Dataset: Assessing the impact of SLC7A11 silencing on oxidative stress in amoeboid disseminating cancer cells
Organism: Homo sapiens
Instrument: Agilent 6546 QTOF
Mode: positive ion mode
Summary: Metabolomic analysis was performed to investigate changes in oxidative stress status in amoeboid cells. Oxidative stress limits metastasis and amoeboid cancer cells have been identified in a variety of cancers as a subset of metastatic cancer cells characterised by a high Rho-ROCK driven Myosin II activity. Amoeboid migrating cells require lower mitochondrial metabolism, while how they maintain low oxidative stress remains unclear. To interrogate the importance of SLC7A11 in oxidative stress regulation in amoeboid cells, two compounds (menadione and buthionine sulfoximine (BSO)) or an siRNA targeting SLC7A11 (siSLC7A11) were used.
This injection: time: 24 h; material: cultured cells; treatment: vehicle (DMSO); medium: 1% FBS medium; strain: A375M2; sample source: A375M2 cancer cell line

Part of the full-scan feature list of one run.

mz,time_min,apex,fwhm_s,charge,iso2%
202.911,2.77,5.7e3,14,-,-
793.737,2.77,5.6e3,7,-,-
794.747,2.77,5.3e3,6,-,-
387.866,2.77,4.8e3,8,-,-
297.906,2.79,2.9e4,9,2,-
120.953,2.79,2.5e4,13,1,-
378.862,2.79,1.9e4,10,1,34
221.955,2.79,1.3e4,12,-,-
190.933,2.79,1.2e4,10,-,-
300.876,2.79,1.2e4,10,-,-
496.836,2.79,1.1e4,8,2,-
495.837,2.79,1.0e4,9,2,-
397.372,2.79,8.9e3,10,-,-
507.822,2.79,7.6e3,7,2,-
199.440,2.79,6.8e3,8,-,-
102.453,2.79,6.2e3,9,-,-
216.950,2.81,1.2e4,12,1,-
300.884,2.81,1.1e4,9,-,-
150.941,2.81,9.2e3,10,-,-
506.822,2.81,7.5e3,9,2,-
792.736,2.81,6.5e3,9,-,-
279.896,2.81,6.4e3,9,-,-
607.284,2.81,6.1e3,7,2,-
240.902,2.81,5.7e3,9,-,-
618.776,2.81,5.5e3,9,-,-
217.913,2.81,5.5e3,12,-,-
407.856,2.82,1.7e4,9,2,-
408.855,2.82,1.5e4,9,2,-
288.899,2.82,1.3e4,12,-,-
299.885,2.82,1.2e4,9,2,-
420.840,2.82,9.8e3,8,-,-
118.974,2.82,7.2e3,11,-,-
618.770,2.82,6.7e3,8,1,-
260.894,2.82,6.2e3,12,-,-
430.824,2.82,6.1e3,8,-,-
299.405,2.82,5.5e3,8,-,-
517.807,2.82,4.9e3,9,2,-
418.843,2.84,1.8e4,6,2,-
111.458,2.84,1.6e4,10,-,-
419.841,2.84,1.4e4,8,2,-
115.956,2.84,1.2e4,9,-,-
102.950,2.84,1.0e4,11,-,-
342.877,2.84,1.0e4,7,2,-
142.922,2.84,7.2e3,10,-,-
518.805,2.84,6.7e3,8,2,-
466.843,2.84,6.6e3,9,-,-
114.954,2.84,6.5e3,13,-,-
211.922,2.84,6.3e3,8,-,-
316.879,2.84,6.0e3,12,-,-
259.897,2.84,5.2e3,7,-,-
617.771,2.84,5.1e3,8,-,-
308.890,2.86,3.0e4,10,2,-
309.889,2.86,2.6e4,10,2,-
210.923,2.86,2.4e4,9,2,-
130.948,2.86,2.3e4,11,-,-
111.957,2.86,2.2e4,9,-,-
201.918,2.86,1.7e4,9,2,-
119.964,2.86,1.1e4,10,-,-
238.919,2.86,9.4e3,8,-,-
102.961,2.86,8.5e3,11,-,-
343.877,2.86,8.4e3,7,2,-
190.898,2.86,8.0e3,8,-,-
131.471,2.86,7.2e3,9,-,-
206.893,2.86,7.2e3,10,-,-
162.926,2.86,7.1e3,10,-,-
320.873,2.86,6.4e3,9,1,-
101.964,2.86,6.2e3,11,-,-
122.950,2.86,5.8e3,12,-,-
320.375,2.86,5.8e3,6,-,-
399.851,2.86,5.5e3,8,-,-
160.932,2.86,5.0e3,7,-,-
220.909,2.87,2.4e4,9,2,-
243.911,2.87,2.1e4,6,2,-
101.953,2.87,2.0e4,10,-,-
307.940,2.87,1.6e4,9,1,30
144.945,2.87,1.6e4,7,-,-
244.911,2.87,1.3e4,6,-,-
464.846,2.87,1.1e4,11,-,-
221.909,2.87,1.1e4,8,-,-
161.926,2.87,1.1e4,9,-,-
143.969,2.87,1.1e4,9,-,-
124.961,2.87,9.8e3,10,-,-
145.445,2.87,8.7e3,7,-,-
145.944,2.87,8.5e3,8,-,-
222.906,2.87,8.4e3,7,-,-
319.875,2.87,8.4e3,8,-,-
245.411,2.87,7.0e3,5,-,-
286.913,2.87,7.0e3,4,-,-
465.846,2.87,6.3e3,8,-,-
208.908,2.87,5.8e3,12,-,-
277.898,2.87,5.6e3,5,-,-
427.829,2.87,5.3e3,7,-,-
377.863,2.87,5.1e3,5,-,-
254.896,2.87,5.0e3,5,-,-
131.948,2.87,4.9e3,11,-,-
183.962,2.89,2.6e4,6,-,-
184.959,2.89,2.6e4,5,1,-
266.925,2.89,2.2e4,10,-,-
138.972,2.89,1.9e4,5,-,-
282.891,2.89,1.4e4,5,-,-
334.888,2.89,1.2e4,6,-,-
109.962,2.89,8.6e3,6,-,-
336.887,2.89,7.9e3,6,-,-
278.898,2.89,7.5e3,7,2,-
335.889,2.89,6.4e3,7,-,-
532.821,2.89,5.6e3,12,-,-
222.941,2.89,5.5e3,5,-,-
220.921,2.91,1.5e4,14,-,-
448.868,2.91,9.1e3,5,1,60
402.875,2.91,7.1e3,4,-,-
334.901,2.91,7.0e3,8,-,-
486.825,2.91,6.0e3,14,-,-
290.895,2.91,5.7e3,8,-,-
164.919,2.94,3.2e4,4,-,-
332.872,2.94,1.9e4,4,1,-
310.890,2.94,1.7e4,5,-,-
272.943,2.94,1.4e4,4,-,-
400.859,2.94,1.2e4,5,-,-
600.281,2.94,1.1e4,5,-,-
263.145,2.94,9.0e3,5,-,-
126.127,2.94,8.9e3,4,-,-
582.269,2.94,6.8e3,3,-,-
158.963,2.94,6.6e3,4,-,-
300.895,2.94,5.8e3,12,-,-
468.846,2.96,1.2e4,5,-,-
242.924,2.96,1.1e4,5,-,-
604.820,2.96,7.4e3,4,-,-
536.834,2.96,7.3e3,4,-,-
672.809,2.96,6.9e3,4,-,-
362.924,2.96,6.8e3,3,-,-
430.912,2.96,6.0e3,6,-,-
232.906,2.96,5.3e3,5,-,-
498.897,2.96,5.1e3,3,-,-
406.828,2.96,4.9e3,4,-,-
242.916,2.97,1.7e4,6,-,-
224.905,2.97,1.5e4,6,-,-
280.871,2.97,1.5e4,5,-,-
302.852,2.97,1.3e4,5,-,-
332.884,2.97,1.3e4,6,-,-
694.801,2.97,1.2e4,5,-,-
626.814,2.97,1.2e4,5,-,-
688.782,2.97,9.3e3,4,-,-
762.787,2.97,6.8e3,5,-,-
438.827,2.97,6.4e3,5,-,-
830.775,2.97,6.2e3,5,-,-
800.727,2.97,5.8e3,4,-,-
490.840,2.99,2.8e4,5,-,-
422.853,2.99,2.5e4,5,-,-
162.950,2.99,2.0e4,5,-,-
710.767,2.99,1.8e4,4,-,-
552.810,2.99,1.6e4,5,-,-
484.824,2.99,1.5e4,5,-,-
558.827,2.99,1.4e4,5,-,-
778.756,2.99,1.4e4,3,-,-
620.797,2.99,1.3e4,5,-,-
642.781,2.99,1.2e4,4,-,-
462.842,2.99,1.2e4,4,-,-
846.741,2.99,9.3e3,4,-,-
574.795,2.99,9.0e3,5,-,-
862.705,2.99,8.8e3,4,-,-
506.809,2.99,8.6e3,5,-,-
704.751,2.99,8.5e3,3,-,-
914.726,2.99,8.5e3,4,-,-
370.839,2.99,8.3e3,5,-,-
726.736,2.99,8.1e3,4,-,-
794.720,2.99,7.9e3,4,-,-
596.776,2.99,6.5e3,4,-,-
930.692,2.99,5.3e3,4,-,-
732.744,2.99,5.2e3,4,-,-
998.677,2.99,5.1e3,6,-,-
664.757,2.99,5.1e3,4,-,-
254.898,3.02,1.6e4,4,-,-
328.851,3.02,1.4e4,4,-,-
180.903,3.02,9.5e3,4,-,-
288.859,3.04,1.4e4,4,-,-
306.869,3.04,1.2e4,4,-,-
244.869,3.06,8.0e3,4,-,-
364.827,3.06,5.2e3,3,-,-
168.963,3.16,7.1e3,5,-,-
206.054,3.17,1.3e4,18,1,-
463.156,3.19,1.5e4,4,-,-
367.137,3.19,4.9e3,5,-,-
191.039,3.21,2.4e4,6,1,-
441.174,3.21,1.7e4,5,-,-
553.165,3.21,1.2e4,4,-,-
180.903,3.21,1.0e4,14,-,-
146.981,3.21,5.1e3,20,-,-
794.293,3.22,9.2e3,5,-,-
236.991,3.22,7.0e3,6,-,-
338.048,3.22,6.8e3,5,1,-
164.028,3.24,1.4e4,4,-,-
240.098,3.24,6.2e3,8,-,-
199.035,3.24,5.6e3,7,-,-
219.025,3.24,4.9e3,10,-,-
203.051,3.26,1.8e4,10,-,-
192.023,3.29,2.4e4,6,-,-
405.021,3.29,1.9e4,5,-,-
333.963,3.29,1.3e4,7,-,-
355.945,3.29,1.2e4,8,1,-
383.039,3.29,1.1e4,4,-,-
229.979,3.29,9.1e3,6,-,-
524.979,3.29,8.0e3,5,1,-
102.054,3.29,5.7e3,7,-,-
596.037,3.29,5.4e3,4,-,-
546.960,3.29,5.3e3,6,-,-
170.042,3.29,5.2e3,4,-,-
271.963,3.31,1.2e4,8,-,-
142.947,3.31,9.0e3,23,-,-
136.047,3.31,5.5e3,6,-,-
611.023,3.32,5.2e3,5,1,-
129.138,3.34,2.8e4,12,1,-
126.054,3.36,1.3e4,9,-,-
110.059,3.36,9.0e3,9,-,-
200.138,3.37,3.3e4,7,1,-
155.081,3.37,2.4e4,9,1,-
125.046,3.37,1.1e4,7,-,-
119.060,3.39,1.4e4,7,-,-
108.044,3.39,4.9e3,8,-,-
258.120,3.42,2.6e4,5,-,-
130.049,3.42,8.1e3,6,-,-
274.091,3.44,2.2e4,5,1,-
292.101,3.44,2.0e4,5,-,-
204.085,3.44,1.7e4,6,1,-
184.081,3.44,1.4e4,7,-,-
186.075,3.44,8.2e3,6,-,-
474.033,3.44,7.7e3,7,1,-
138.054,3.44,7.4e3,7,-,-
310.111,3.44,5.1e3,5,-,-
608.085,3.44,5.0e3,6,-,-
121.028,3.44,4.9e3,6,-,-
426.989,3.46,2.6e4,7,1,-
113.029,3.46,2.5e4,5,-,-
652.049,3.46,2.2e4,8,1,12
630.067,3.46,1.7e4,9,1,10
674.031,3.46,1.4e4,7,1,9
126.036,3.46,7.7e3,6,-,-
354.089,3.46,6.4e3,8,-,-
793.989,3.46,5.8e3,7,-,-
214.069,3.46,5.2e3,5,-,-
244.077,3.46,4.9e3,5,-,-
129.065,3.47,9.8e3,4,-,-
252.142,3.47,6.1e3,5,-,-
115.050,3.51,1.3e4,6,-,-
303.237,3.51,8.1e3,10,1,-
176.039,3.52,2.4e4,4,-,-
170.031,3.52,1.7e4,5,-,-
285.127,3.52,6.3e3,4,-,-
263.145,3.52,6.1e3,4,-,-
350.251,3.56,6.6e3,5,-,-
730.234,3.56,6.3e3,7,1,-
203.222,3.56,5.2e3,5,-,-
568.182,3.57,1.6e4,4,1,-
357.247,3.57,1.5e4,5,1,-
110.059,3.59,2.3e4,7,-,-
368.021,3.59,2.2e4,5,-,-
100.111,3.59,2.0e4,5,-,-
155.117,3.59,1.8e4,7,-,-
141.065,3.59,1.1e4,5,-,-
169.133,3.59,1.0e4,7,-,-
493.980,3.59,1.0e4,4,-,-
200.931,3.59,9.0e3,5,-,-
328.232,3.59,5.3e3,6,-,-
314.962,3.59,5.0e3,5,-,-
284.195,3.59,5.0e3,5,-,-
126.054,3.61,2.8e4,7,1,-
428.285,3.61,2.1e4,5,1,-
130.085,3.61,1.6e4,5,-,-
371.227,3.61,1.6e4,5,-,-
211.143,3.61,1.5e4,4,-,-
418.240,3.61,1.3e4,6,1,-
465.982,3.61,1.3e4,6,1,-
524.055,3.61,1.3e4,5,1,-
100.075,3.61,1.2e4,5,-,-
324.057,3.61,1.1e4,4,-,-
806.051,3.61,1.1e4,5,1,-
250.092,3.61,9.4e3,10,1,-
410.274,3.61,9.3e3,6,1,-
119.035,3.61,9.0e3,5,-,-
702.065,3.61,9.0e3,5,-,-
766.035,3.61,8.7e3,6,1,54
361.181,3.61,8.1e3,4,-,-
286.175,3.61,7.8e3,4,-,-
370.050,3.61,7.7e3,6,-,-
580.012,3.61,6.9e3,5,-,-
392.032,3.61,6.7e3,5,-,-
170.117,3.61,6.6e3,5,-,-
113.070,3.61,6.4e3,6,-,-
602.001,3.61,6.2e3,6,-,-
612.257,3.61,6.1e3,5,-,-
110.070,3.61,6.0e3,6,-,-
370.278,3.61,6.0e3,6,-,-
228.170,3.61,5.8e3,4,-,-
659.115,3.61,5.6e3,5,-,-
101.059,3.61,5.6e3,5,-,-
102.054,3.61,5.2e3,7,-,-
637.134,3.61,5.1e3,5,-,-
234.996,3.61,5.0e3,4,-,-
294.141,3.62,2.3e4,9,1,-
281.123,3.62,1.9e4,5,-,-
471.999,3.62,1.8e4,7,1,-
293.193,3.62,1.2e4,5,-,-
235.117,3.62,1.2e4,5,-,-
828.034,3.62,1.1e4,7,1,-
297.227,3.62,9.8e3,5,1,-
171.148,3.62,8.7e3,5,-,-
141.138,3.62,7.9e3,6,-,-
475.298,3.62,7.4e3,6,1,-
199.107,3.62,7.3e3,5,-,-
405.207,3.62,7.0e3,4,-,-
608.011,3.62,6.9e3,6,-,-
226.153,3.62,6.4e3,8,-,-
323.242,3.62,5.9e3,7,-,-
311.243,3.62,5.7e3,8,-,-
705.985,3.62,5.6e3,6,-,-
150.054,3.64,2.1e4,7,1,24
494.295,3.64,1.2e4,6,1,-
266.185,3.64,1.1e4,7,1,-
158.117,3.64,8.8e3,6,-,-
255.133,3.64,5.9e3,10,-,-
305.193,3.64,5.7e3,4,-,-
316.123,3.66,2.2e4,8,1,-
115.122,3.66,1.8e4,6,-,-
181.096,3.66,8.6e3,8,-,-
122.059,3.66,7.5e3,12,-,-
298.095,3.66,5.5e3,10,-,-
249.083,3.67,8.1e3,7,-,-
164.929,3.69,2.8e4,18,-,-
229.153,3.71,1.1e4,7,1,-
330.201,3.71,9.8e3,8,1,-
200.973,3.72,1.5e4,11,-,-
300.190,3.72,5.1e3,5,-,-
267.143,3.72,5.0e3,5,-,-
241.153,3.74,1.7e4,8,1,-
123.067,3.74,7.5e3,10,-,-
178.991,3.74,5.7e3,14,-,-
248.148,3.74,5.1e3,8,-,-
320.932,3.74,5.0e3,12,-,-
170.080,3.76,2.6e4,13,-,-
214.944,3.76,2.2e4,16,-,-
106.064,3.76,1.9e4,7,-,-
154.941,3.76,1.4e4,16,-,-
353.217,3.76,7.4e3,9,1,-
198.966,3.76,6.9e3,16,-,-
162.973,3.77,1.5e4,17,-,-
292.931,3.77,6.1e3,17,-,-
242.916,3.79,1.1e4,24,-,-
158.960,3.81,1.1e4,39,-,-
203.051,3.82,7.3e3,32,-,-
102.942,3.86,7.8e3,16,-,-
230.957,3.86,7.7e3,17,-,-
138.964,3.87,1.2e4,15,-,-
220.934,3.87,7.7e3,25,-,-
136.966,3.89,2.3e4,16,-,-
214.980,3.89,2.0e4,15,1,58
212.973,3.91,8.8e3,15,-,-
121.943,3.91,8.6e3,16,-,-
130.049,3.92,5.8e3,13,-,-
190.991,3.94,5.3e3,9,-,-
120.953,3.97,6.3e3,27,-,-
102.925,4.02,5.6e3,18,-,-
118.909,4.06,5.0e3,28,-,-
196.906,4.07,1.7e4,22,-,-
200.928,4.09,6.3e3,23,-,-
236.899,4.11,1.1e4,17,-,-
162.049,4.11,7.2e3,26,-,-
246.933,4.12,6.2e3,23,-,-
203.222,4.12,5.0e3,9,-,-
328.269,4.14,3.2e4,9,1,-
129.138,4.14,1.7e4,10,-,-
112.111,4.14,1.4e4,10,-,-
103.006,4.14,5.8e3,29,-,-
198.939,4.14,5.4e3,15,-,-
156.032,4.14,4.9e3,17,-,-
135.002,4.16,5.6e3,6,-,-
242.000,4.17,1.3e4,6,-,-
206.998,4.17,7.0e3,6,-,-
113.008,4.17,5.6e3,7,-,-
368.874,4.17,5.1e3,4,-,-
271.211,4.19,2.0e4,18,1,-
128.985,4.19,1.1e4,5,-,-
100.990,4.19,7.7e3,7,-,-
160.981,4.19,7.6e3,6,-,-
244.996,4.19,6.9e3,5,-,-
138.973,4.19,6.3e3,6,-,-
252.142,4.19,5.4e3,16,-,-
389.964,4.19,5.0e3,8,-,-
188.004,4.19,4.8e3,7,-,-
220.018,4.21,2.6e4,6,-,-
314.206,4.21,2.1e4,7,1,-
170.011,4.21,1.6e4,7,-,-
134.978,4.21,1.5e4,7,-,-
343.232,4.21,1.2e4,4,-,-
379.056,4.21,1.2e4,9,1,-
292.956,4.21,1.1e4,6,-,-
139.023,4.21,1.0e4,7,-,-
176.946,4.21,1.0e4,6,-,-
109.991,4.21,9.4e3,8,-,-
144.101,4.21,8.9e3,6,-,-
182.963,4.21,8.9e3,5,-,-
351.993,4.21,8.9e3,5,-,-
